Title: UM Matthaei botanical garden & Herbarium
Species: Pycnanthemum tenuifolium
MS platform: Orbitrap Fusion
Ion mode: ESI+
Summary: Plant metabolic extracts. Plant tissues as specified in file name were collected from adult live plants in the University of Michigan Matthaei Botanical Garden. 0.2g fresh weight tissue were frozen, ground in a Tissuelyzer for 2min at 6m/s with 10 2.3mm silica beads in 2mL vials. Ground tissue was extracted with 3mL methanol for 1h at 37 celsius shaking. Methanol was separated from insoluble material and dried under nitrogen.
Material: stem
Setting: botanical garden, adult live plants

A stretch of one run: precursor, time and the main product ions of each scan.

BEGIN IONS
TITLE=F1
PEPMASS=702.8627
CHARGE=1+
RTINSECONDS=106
90.9770 7
158.9639 12
226.9512 100
294.9388 6
362.9261 16
430.9125 4
END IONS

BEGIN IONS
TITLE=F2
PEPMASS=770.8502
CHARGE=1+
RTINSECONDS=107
90.9770 6
158.9639 13
226.9512 100
294.9385 6
362.9260 28
430.9133 11
END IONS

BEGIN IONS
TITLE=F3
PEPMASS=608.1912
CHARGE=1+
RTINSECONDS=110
134.0324 16
266.0744 77
335.0527 3
365.1051 100
END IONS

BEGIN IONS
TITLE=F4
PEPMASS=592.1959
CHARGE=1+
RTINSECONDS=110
134.0325 50
250.0797 100
365.1052 78
END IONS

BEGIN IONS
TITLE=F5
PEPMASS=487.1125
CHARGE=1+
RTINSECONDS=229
52.9934 3
82.9205 3
177.0554 4
219.0176 8
237.0263 7
260.0788 4
309.0648 43
327.0747 100
334.9278 8
334.9667 9
335.0452 4
355.0690 5
423.5106 4
440.7730 4
441.1081 11
459.1148 17
487.1114 41
END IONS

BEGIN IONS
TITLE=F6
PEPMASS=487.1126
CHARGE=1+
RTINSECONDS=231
98.1343 6
126.0316 6
139.9324 7
141.0111 6
219.0167 8
237.0266 10
309.0650 47
327.0749 100
334.9167 10
334.9538 19
441.1074 16
459.1159 24
487.1125 35
END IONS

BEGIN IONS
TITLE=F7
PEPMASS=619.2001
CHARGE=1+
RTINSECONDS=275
120.9899 3
205.0466 7
221.7713 3
230.0552 3
249.0728 5
351.1707 3
381.1129 13
395.1292 10
457.1460 25
598.0154 3
607.9464 3
610.4714 4
619.1977 100
END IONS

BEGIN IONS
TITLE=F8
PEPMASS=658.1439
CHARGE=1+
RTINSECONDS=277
185.0112 3
219.0179 3
220.1562 3
242.2375 3
309.0083 5
327.0179 16
345.0276 55
363.0389 10
369.0261 5
387.0397 6
453.0407 4
471.0598 15
507.0797 8
617.1150 39
635.1272 100
658.1450 9
END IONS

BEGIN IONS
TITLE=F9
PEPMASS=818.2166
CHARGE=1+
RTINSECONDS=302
94.0434 6
153.9072 6
185.0125 10
219.0178 18
270.7869 6
275.7962 7
319.6653 6
323.0280 8
341.0314 11
359.0436 54
377.0546 11
383.0436 13
384.0947 7
401.0551 15
467.0657 9
485.0742 8
631.1326 20
649.1428 32
741.5712 7
777.1909 52
795.2003 100
END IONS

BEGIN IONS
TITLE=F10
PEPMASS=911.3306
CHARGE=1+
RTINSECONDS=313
94.9297 3
153.1678 4
205.0470 42
211.0600 4
232.0705 12
249.0730 17
405.7933 4
445.1449 27
457.1458 14
459.1636 25
471.1622 38
552.9203 4
671.2266 20
685.2471 26
848.7404 4
911.3318 100
END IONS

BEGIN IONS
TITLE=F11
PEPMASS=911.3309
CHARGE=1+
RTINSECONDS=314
67.9784 2
86.1045 2
140.8748 3
142.0837 2
175.1221 3
205.0470 39
232.0700 5
249.0743 12
328.0688 2
445.1465 25
457.1457 10
459.1617 24
471.1626 38
475.1605 7
671.2314 18
683.2379 5
685.2459 27
688.3265 3
701.2438 3
911.3288 100
END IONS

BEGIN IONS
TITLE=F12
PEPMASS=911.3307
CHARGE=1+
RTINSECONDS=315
183.9494 3
205.0470 43
212.7523 5
249.0727 17
361.3359 4
445.1481 29
457.1455 10
459.1624 35
471.1617 42
475.1550 9
530.5456 4
671.2314 21
684.2526 5
685.2466 31
911.3275 100
END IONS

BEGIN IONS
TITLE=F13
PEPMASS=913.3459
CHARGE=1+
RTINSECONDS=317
205.0470 27
232.0715 1
234.0866 3
247.0940 3
249.0731 9
297.7354 1
306.7110 1
315.0526 1
429.1490 1
445.1461 17
457.1447 11
459.1621 19
460.1697 1
461.1771 3
473.1775 37
475.1559 6
544.3366 1
671.2305 9
683.2321 3
685.2467 14
686.2576 1
687.2608 1
701.2382 2
850.3713 1
913.3448 100
END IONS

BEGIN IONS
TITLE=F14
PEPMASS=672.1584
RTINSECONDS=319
323.0244 2
341.0337 3
359.0431 16
377.0531 3
401.0550 2
485.0756 6
521.0972 5
631.1324 38
649.1432 100
672.1566 6
END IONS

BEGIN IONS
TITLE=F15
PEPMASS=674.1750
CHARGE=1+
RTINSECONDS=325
137.1083 6
179.1310 6
185.0124 8
201.0067 10
203.0218 6
219.0179 21
252.1023 7
325.3494 6
343.0470 10
361.0587 43
379.0699 21
385.0606 9
403.0682 18
469.0805 13
487.0928 29
505.1016 7
633.1487 33
651.1593 100
END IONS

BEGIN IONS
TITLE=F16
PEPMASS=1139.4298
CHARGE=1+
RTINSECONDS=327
205.0471 7
457.1503 5
459.1621 3
473.1783 10
671.2277 3
685.2487 8
699.2614 13
888.6885 3
897.3160 2
911.3252 5
1139.4294 100
END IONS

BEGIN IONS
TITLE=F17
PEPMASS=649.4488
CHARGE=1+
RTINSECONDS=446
59.0498 4
131.1066 5
177.0882 86
193.1195 36
207.0987 51
223.1299 100
251.1244 2
253.1405 59
269.1719 7
283.1511 5
297.1660 2
299.1822 8
339.2143 2
369.2241 4
END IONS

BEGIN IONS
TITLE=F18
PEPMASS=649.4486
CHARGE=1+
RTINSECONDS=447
59.0499 4
131.1066 6
177.0882 91
193.1195 36
207.0987 52
223.1300 100
251.1246 3
253.1405 60
269.1721 8
283.1507 3
299.1825 8
369.2235 5
END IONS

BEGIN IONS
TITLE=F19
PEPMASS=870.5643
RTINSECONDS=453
459.2179 4
460.2257 3
492.2517 3
503.2443 1
505.2220 1
516.2499 1
519.2385 13
520.2464 9
531.2384 13
532.2444 1
533.2546 5
548.2784 7
559.2355 1
560.2426 2
577.2438 1
591.2598 10
592.2676 24
593.2765 2
838.5383 4
870.5641 100
END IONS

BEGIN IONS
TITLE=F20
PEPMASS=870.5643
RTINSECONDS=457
459.2172 3
460.2247 3
492.2520 3
503.2432 1
505.2230 1
516.2525 1
519.2383 13
520.2463 9
531.2385 13
532.2454 1
533.2534 6
548.2775 6
560.2422 2
576.2716 1
577.2447 1
591.2596 11
592.2672 24
593.2747 3
594.2811 1
838.5375 4
870.5637 100
END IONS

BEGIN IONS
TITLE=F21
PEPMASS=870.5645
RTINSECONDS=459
459.2175 3
460.2254 2
492.2512 3
503.2461 1
505.2199 1
516.2509 1
519.2385 11
520.2462 9
531.2388 12
532.2487 1
533.2542 6
548.2780 6
560.2414 2
577.2473 1
591.2599 10
592.2672 24
593.2744 4
594.2803 1
838.5382 3
855.5428 1
870.5638 100
END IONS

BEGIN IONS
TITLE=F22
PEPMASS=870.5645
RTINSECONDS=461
459.2175 4
460.2249 3
491.2429 1
492.2512 3
503.2430 1
505.2222 1
516.2496 1
519.2385 13
520.2463 9
531.2386 12
532.2441 1
533.2543 7
534.2609 1
548.2776 7
560.2408 2
577.2464 1
591.2596 11
592.2669 26
593.2758 5
594.2774 1
838.5392 3
855.5434 1
870.5637 100
END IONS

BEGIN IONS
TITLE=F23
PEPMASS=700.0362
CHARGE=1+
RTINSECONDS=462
119.0858 11
120.0888 3
139.0421 2
560.9144 6
572.9140 6
590.9259 100
604.9410 20
618.9572 23
622.9543 3
636.9691 10
END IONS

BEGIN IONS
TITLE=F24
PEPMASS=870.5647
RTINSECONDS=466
459.2178 3
460.2255 2
492.2514 3
503.2489 1
505.2244 1
516.2516 1
519.2387 12
520.2464 9
531.2385 11
532.2428 1
533.2538 6
548.2775 6
559.2300 1
560.2432 2
591.2596 10
592.2670 24
593.2748 3
594.2776 1
838.5375 3
870.5637 100
END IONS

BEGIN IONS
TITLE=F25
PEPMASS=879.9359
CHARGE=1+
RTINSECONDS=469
95.0859 3
105.0829 2
127.1413 3
221.9520 2
353.3022 3
354.3253 3
738.7910 3
752.8104 4
770.8186 18
772.8071 3
784.8428 5
788.8357 34
798.8559 100
816.8643 26
830.8824 14
END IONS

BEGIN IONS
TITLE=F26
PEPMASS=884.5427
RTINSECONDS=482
473.1961 3
474.2043 3
475.2118 1
500.2191 1
506.2312 3
517.2232 4
519.2044 1
530.2302 3
533.2178 20
534.2247 10
545.2180 36
546.2234 4
547.2334 11
562.2569 7
573.2121 2
574.2187 5
579.2624 1
590.2541 1
605.2390 39
606.2457 32
607.2540 7
608.2584 1
852.5179 8
884.5427 100
END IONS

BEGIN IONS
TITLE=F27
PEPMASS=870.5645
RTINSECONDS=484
459.2170 4
460.2252 3
492.2516 3
503.2434 1
505.2198 1
516.2515 1
519.2385 13
520.2462 9
531.2386 13
532.2440 1
533.2536 6
548.2775 7
559.2332 1
560.2424 2
591.2595 11
592.2670 25
593.2750 3
594.2810 1
838.5377 4
870.5638 100
END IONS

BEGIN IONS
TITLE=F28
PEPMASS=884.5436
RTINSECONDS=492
473.1962 2
474.2043 4
500.2226 1
502.2350 1
506.2312 3
517.2233 3
529.2240 1
530.2303 3
533.2175 18
534.2255 10
545.2179 35
546.2230 3
547.2336 13
548.2363 1
562.2566 7
573.2123 2
574.2208 4
579.2584 1
590.2507 1
605.2390 38
606.2457 31
607.2541 8
608.2543 1
852.5167 8
857.5504 1
884.5430 100
END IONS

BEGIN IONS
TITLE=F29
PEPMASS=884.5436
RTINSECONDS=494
473.1961 3
474.2054 3
500.2175 1
502.2348 1
506.2310 2
517.2236 3
529.2244 1
530.2295 3
533.2175 18
534.2247 9
545.2180 35
546.2230 4
547.2336 12
548.2379 1
562.2570 7
573.2126 2
574.2199 5
579.2597 1
590.2493 1
605.2388 38
606.2458 30
607.2549 7
608.2561 2
852.5168 8
884.5427 100
END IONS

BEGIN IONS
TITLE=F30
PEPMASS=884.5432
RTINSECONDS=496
473.1968 3
474.2042 3
500.2212 1
502.2351 1
506.2308 2
517.2229 4
530.2312 4
533.2175 19
534.2246 8
545.2179 34
546.2227 4
547.2335 14
548.2385 1
562.2574 7
573.2131 2
574.2202 4
579.2590 1
590.2496 1
605.2388 37
606.2455 30
607.2546 8
608.2598 2
852.5163 8
884.5425 100
END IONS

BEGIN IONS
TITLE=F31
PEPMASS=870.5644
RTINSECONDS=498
459.2174 4
460.2255 2
492.2504 3
503.2429 1
505.2198 1
516.2523 2
519.2387 13
520.2465 9
531.2386 13
532.2464 1
533.2540 5
548.2779 6
559.2344 1
560.2412 2
576.2729 1
577.2461 1
591.2595 11
592.2670 25
593.2739 4
594.2809 1
838.5361 4
855.5369 1
870.5636 100
END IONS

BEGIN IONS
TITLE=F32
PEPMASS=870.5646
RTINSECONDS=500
459.2176 3
460.2256 2
491.2426 1
492.2520 3
503.2453 1
505.2210 1
516.2512 1
519.2383 13
520.2458 10
531.2386 13
532.2452 1
533.2540 6
548.2780 7
559.2322 1
560.2419 2
577.2473 1
591.2595 11
592.2672 25
593.2753 4
594.2791 1
838.5370 4
870.5637 100
END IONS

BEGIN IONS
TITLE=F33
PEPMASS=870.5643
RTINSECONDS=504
459.2171 3
460.2251 3
491.2423 1
492.2517 3
503.2443 1
505.2235 1
516.2504 1
519.2386 13
520.2462 9
531.2386 12
532.2445 1
533.2546 6
548.2776 6
560.2413 2
576.2704 1
577.2426 1
591.2598 10
592.2670 24
593.2749 4
594.2800 1
838.5376 4
855.5410 1
870.5637 100
END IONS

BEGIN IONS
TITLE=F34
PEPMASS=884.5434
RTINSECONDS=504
473.1964 3
474.2042 3
500.2196 1
506.2298 2
517.2225 3
530.2307 2
533.2178 16
534.2250 9
545.2180 31
546.2238 3
547.2337 10
548.2336 1
562.2573 7
573.2112 1
574.2195 4
590.2569 1
605.2390 34
606.2458 26
607.2546 5
608.2576 1
852.5172 7
884.5430 100
END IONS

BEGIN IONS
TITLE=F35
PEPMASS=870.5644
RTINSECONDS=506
459.2178 4
460.2248 2
492.2514 2
503.2415 1
505.2229 1
516.2518 1
519.2385 13
520.2463 9
531.2388 12
532.2435 1
533.2537 6
548.2775 7
560.2402 2
591.2595 11
592.2672 26
593.2745 4
594.2807 1
838.5380 3
870.5637 100
END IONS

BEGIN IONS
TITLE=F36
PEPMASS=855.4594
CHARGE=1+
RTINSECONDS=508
95.0858 3
182.9964 5
201.0069 4
240.9691 3
246.9582 3
264.9683 12
282.9792 42
300.9900 23
305.9939 4
313.2040 2
313.2732 18
317.1790 14
324.0059 2
335.1891 3
335.2574 17
341.0210 9
359.0323 5
373.2044 4
577.2345 100
595.2452 20
599.2189 93
617.2291 12
618.2618 8
855.4584 100
END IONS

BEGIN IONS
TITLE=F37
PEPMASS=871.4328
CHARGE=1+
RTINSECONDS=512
89.0882 3
156.1671 3
172.8616 3
198.9688 11
262.9308 8
280.9416 6
298.9514 24
312.9661 7
313.2732 69
315.0733 3
318.9586 6
329.1775 4
333.1505 100
335.2578 48
336.9690 12
354.9770 22
357.3611 4
372.9888 62
373.0329 5
385.2064 6
407.1873 23
449.1965 7
533.2550 16
573.4933 6
592.2683 13
593.1959 6
593.2847 26
611.2178 47
615.1920 25
633.2021 30
END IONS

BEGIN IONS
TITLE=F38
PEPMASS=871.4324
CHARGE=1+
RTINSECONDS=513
110.8856 3
198.9698 9
262.9303 8
280.9396 6
298.9519 14
312.9675 5
313.2736 66
331.1334 4
333.1509 100
335.2589 40
336.9674 10
354.9776 23
372.9883 53
385.2022 12
407.1879 20
533.2537 14
592.2667 8
593.1967 6
593.2853 19
611.2188 53
615.1926 29
633.2006 30
652.2381 5
END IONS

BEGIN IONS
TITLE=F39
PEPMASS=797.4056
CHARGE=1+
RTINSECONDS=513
72.9331 5
92.8927 6
195.7690 5
226.9389 8
251.0766 5
282.9657 16
311.2567 8
331.1340 6
333.1509 100
389.1750 8
389.9309 6
463.1576 12
467.7665 6
469.1414 26
519.1837 8
586.4600 6
626.6382 6
650.7308 6
747.3851 11
747.5131 12
795.4276 6
END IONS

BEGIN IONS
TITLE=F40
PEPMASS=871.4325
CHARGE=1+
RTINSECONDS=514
62.8870 5
198.9678 14
262.9311 8
280.9424 9
294.9578 8
298.9517 28
313.2729 74
333.1507 100
335.2584 38
336.9666 8
354.9781 23
359.0198 7
372.9884 50
385.2066 8
407.1869 22
435.1899 6
435.8452 6
489.3972 7
592.2758 12
593.2750 18
611.2182 50
615.1939 31
633.2020 34
END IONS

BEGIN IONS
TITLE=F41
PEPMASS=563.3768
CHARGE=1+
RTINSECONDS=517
66.9550 3
78.0089 4
93.0837 4
103.0341 5
128.8852 4
152.9634 5
158.1012 6
177.0882 98
185.8258 4
193.1194 12
207.0988 100
223.1296 47
253.1405 73
270.2484 5
283.1516 23
299.1814 5
329.1936 17
335.0851 13
335.1271 14
335.2023 4
END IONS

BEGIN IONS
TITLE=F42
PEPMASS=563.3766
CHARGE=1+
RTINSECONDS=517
79.9097 5
82.9118 6
116.8862 5
130.9332 5
138.9133 6
177.0881 89
193.1180 7
207.0989 100
223.1296 38
253.1404 67
278.0812 5
283.1507 23
329.1935 14
335.1106 21
END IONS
